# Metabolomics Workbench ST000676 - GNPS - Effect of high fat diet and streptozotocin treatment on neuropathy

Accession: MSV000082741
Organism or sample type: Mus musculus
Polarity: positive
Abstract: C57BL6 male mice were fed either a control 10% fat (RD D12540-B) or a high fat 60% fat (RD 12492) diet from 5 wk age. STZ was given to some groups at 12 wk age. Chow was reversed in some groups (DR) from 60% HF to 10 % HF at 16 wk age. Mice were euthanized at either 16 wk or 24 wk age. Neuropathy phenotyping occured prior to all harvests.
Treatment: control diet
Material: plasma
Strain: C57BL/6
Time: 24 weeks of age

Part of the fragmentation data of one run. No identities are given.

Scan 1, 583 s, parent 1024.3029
strong (>30%): 1024.3105
medium (5-30%): 184.0728
weak (<5%): 59.0625 767.6494 904.5798 964.5052

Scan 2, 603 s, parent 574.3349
strong (>30%): 149.0226 205.0857 279.1594
weak (<5%): 296.1882

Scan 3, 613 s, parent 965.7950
strong (>30%): 965.8049
medium (5-30%): 429.3732 430.3817 445.3675 488.4356
weak (<5%): 59.0625 446.3778 487.4253 503.4228 504.4305

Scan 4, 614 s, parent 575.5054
strong (>30%): 279.1589 280.1617 575.5032
medium (5-30%): 149.0224 150.0280 205.0853 206.0890
weak (<5%): 263.2393 296.1797 297.1894

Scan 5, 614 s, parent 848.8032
strong (>30%): 549.4850 550.4939 551.4972 574.4937 575.4995 576.5087 577.5117
medium (5-30%): 547.4703 548.4774 573.4894 579.5302 602.5261 603.5267 831.7374
weak (<5%): 263.2373 552.5037 553.5117 578.5231 601.5226 605.5477 813.7292 846.0480

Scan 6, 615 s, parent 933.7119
strong (>30%): 851.7119 933.7158
medium (5-30%): 915.8406
weak (<5%): 604.5896 605.5980 915.8071 916.8442 930.7491

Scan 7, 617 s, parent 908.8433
strong (>30%): 890.8367 908.8314
medium (5-30%): 264.2698 586.5945 604.6063
weak (<5%): 430.3795 563.5069 890.7400 903.7474

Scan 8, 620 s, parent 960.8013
strong (>30%): 960.8142
medium (5-30%): 615.5339 878.7259 925.7850 942.8683 943.7961
weak (<5%): 264.2676 339.2903 613.5198 632.6405 637.5156 639.5249 647.5007 649.5089 651.5354 661.5205 663.5444 673.5185 877.7236 900.7794 902.7076 902.7382

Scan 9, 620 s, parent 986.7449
strong (>30%): 904.7452 928.7469
weak (<5%): 641.5464 828.7083 901.7352 903.7424

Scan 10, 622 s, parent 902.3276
strong (>30%): 597.8657 902.3279
medium (5-30%): 613.8941
weak (<5%): 596.8589 598.8666 612.8880 614.8984

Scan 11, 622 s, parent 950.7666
strong (>30%): 603.5350 604.5398 605.5436 650.5233 651.5292 933.7866
medium (5-30%): 311.2384 312.2402 339.2894 340.2937 601.5186 602.5237 625.5195 626.5248 627.5273 628.5403 629.5433 649.5188 653.5480 915.7791 947.7755
weak (<5%): 652.5420

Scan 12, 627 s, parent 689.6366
strong (>30%): 369.3536 370.3571
weak (<5%): 147.1170 161.1329 243.2112 672.5828
